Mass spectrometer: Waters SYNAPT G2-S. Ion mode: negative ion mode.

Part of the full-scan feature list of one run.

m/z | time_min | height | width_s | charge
308.0994 | 0.71 | 4.0e3 | 17 | -
167.0210 | 0.71 | 3.7e3 | 17 | -
145.0614 | 0.71 | 1.6e3 | 28 | -
220.0836 | 0.71 | 1.0e3 | 20 | -
376.0438 | 0.77 | 4.2e3 | 12 | -
171.0062 | 0.77 | 3.7e3 | 12 | -
344.0196 | 0.77 | 2.4e3 | 12 | -
439.0861 | 0.85 | 3.1e3 | 17 | -
146.9832 | 0.85 | 2.9e3 | 13 | -
601.1386 | 0.85 | 2.3e3 | 17 | -
201.0380 | 0.91 | 9.9e3 | 15 | 1
431.1418 | 0.91 | 7.6e3 | 17 | -
151.0261 | 0.99 | 1.8e5 | 15 | 1
128.0352 | 0.99 | 4.2e4 | 15 | 1
243.0625 | 0.99 | 2.7e4 | 12 | -
339.0935 | 0.99 | 2.0e4 | 12 | -
501.1475 | 0.99 | 1.3e4 | 24 | -
108.0201 | 0.99 | 1.0e4 | 15 | -
611.1458 | 0.99 | 9.8e3 | 15 | -
333.0942 | 0.99 | 9.6e3 | 12 | -
328.0660 | 0.99 | 8.9e3 | 24 | -
240.0490 | 0.99 | 8.8e3 | 15 | -
290.0884 | 0.99 | 8.5e3 | 15 | -
200.0565 | 0.99 | 8.1e3 | 15 | -
180.0665 | 0.99 | 5.8e3 | 24 | -
231.9679 | 0.99 | 4.4e3 | 15 | -
351.0566 | 0.99 | 3.5e3 | 20 | -
405.0742 | 0.99 | 2.5e3 | 20 | -
632.2066 | 0.99 | 1.8e3 | 15 | -
451.1070 | 0.99 | 1.5e3 | 12 | -
250.0388 | 0.99 | 1.3e3 | 29 | -
155.9514 | 0.99 | 1.1e3 | 15 | -
263.0092 | 0.99 | 8.1e2 | 15 | -
177.0405 | 1.04 | 1.3e4 | 12 | 1
289.0546 | 1.04 | 1.2e4 | 17 | -
117.0192 | 1.04 | 2.3e3 | 12 | -
296.9907 | 1.04 | 1.7e3 | 17 | -
407.9993 | 1.04 | 1.0e3 | 12 | 1
218.9826 | 1.04 | 9.7e2 | 24 | -
427.0564 | 1.04 | 8.8e2 | 25 | -
267.0737 | 1.10 | 5.4e5 | 15 | 1
379.0875 | 1.10 | 2.3e4 | 15 | -
135.0311 | 1.10 | 2.1e4 | 20 | 1
335.0615 | 1.10 | 1.8e4 | 20 | 1
387.0254 | 1.10 | 6.1e3 | 15 | -
282.0843 | 1.10 | 5.9e3 | 15 | -
467.1034 | 1.10 | 4.8e3 | 15 | 1
325.0322 | 1.10 | 4.8e3 | 15 | -
418.0985 | 1.10 | 3.6e3 | 28 | -
410.0171 | 1.10 | 2.5e3 | 15 | -
411.9972 | 1.10 | 2.0e3 | 12 | -
677.0908 | 1.10 | 1.7e3 | 12 | -
327.0293 | 1.10 | 1.7e3 | 12 | -
397.0323 | 1.10 | 1.5e3 | 12 | -
157.0123 | 1.10 | 8.3e2 | 36 | -
429.1271 | 1.18 | 1.5e4 | 16 | 1
420.1506 | 1.18 | 3.9e3 | 16 | -
497.1152 | 1.18 | 2.7e3 | 20 | -
242.1011 | 1.18 | 2.6e3 | 16 | -
393.1033 | 1.18 | 2.0e3 | 16 | -
403.0494 | 1.18 | 1.4e3 | 20 | -
488.1388 | 1.18 | 1.3e3 | 16 | -
330.1167 | 1.18 | 8.8e2 | 25 | -
130.0872 | 1.24 | 1.9e4 | 16 | 1
198.0750 | 1.24 | 7.0e3 | 16 | -
283.1646 | 1.24 | 5.2e3 | 13 | -
256.1170 | 1.24 | 2.3e3 | 16 | -
260.0455 | 1.24 | 2.1e3 | 25 | -
103.0399 | 1.24 | 1.5e3 | 25 | -
334.0504 | 1.24 | 9.2e2 | 16 | -
283.0687 | 1.32 | 2.1e4 | 16 | 1
351.0559 | 1.32 | 3.9e3 | 16 | -
292.1403 | 1.32 | 1.1e3 | 25 | -
360.1282 | 1.38 | 3.5e3 | 20 | 1
202.1087 | 1.38 | 1.3e3 | 20 | -
224.0905 | 1.38 | 8.8e2 | 20 | -
142.0510 | 1.46 | 7.1e3 | 15 | -
210.0385 | 1.46 | 1.2e3 | 15 | -
171.0278 | 1.46 | 1.1e3 | 32 | -
454.1929 | 1.46 | 1.0e3 | 15 | -
368.0346 | 1.71 | 1.2e3 | 16 | -
164.0716 | 1.79 | 5.6e4 | 16 | 1
232.0592 | 1.79 | 2.0e4 | 16 | 1
351.1330 | 1.79 | 1.6e4 | 12 | -
147.0449 | 1.79 | 1.0e4 | 16 | -
232.0287 | 1.79 | 3.9e3 | 21 | -
294.0297 | 1.79 | 3.5e3 | 16 | 1
134.0471 | 1.79 | 2.3e3 | 16 | -
135.0312 | 1.79 | 2.1e3 | 13 | -
199.0071 | 1.79 | 1.5e3 | 13 | -
103.0550 | 1.79 | 1.3e3 | 12 | -
222.0306 | 1.79 | 1.2e3 | 12 | -
300.0466 | 1.79 | 1.1e3 | 12 | -
306.0771 | 1.79 | 9.9e2 | 20 | -
362.0183 | 1.79 | 9.0e2 | 12 | -
218.1033 | 1.84 | 7.9e3 | 13 | -
144.0665 | 1.84 | 3.7e3 | 20 | -
286.0912 | 1.84 | 2.5e3 | 16 | -
212.0544 | 1.84 | 1.5e3 | 16 | -
271.0699 | 1.92 | 7.2e3 | 15 | -
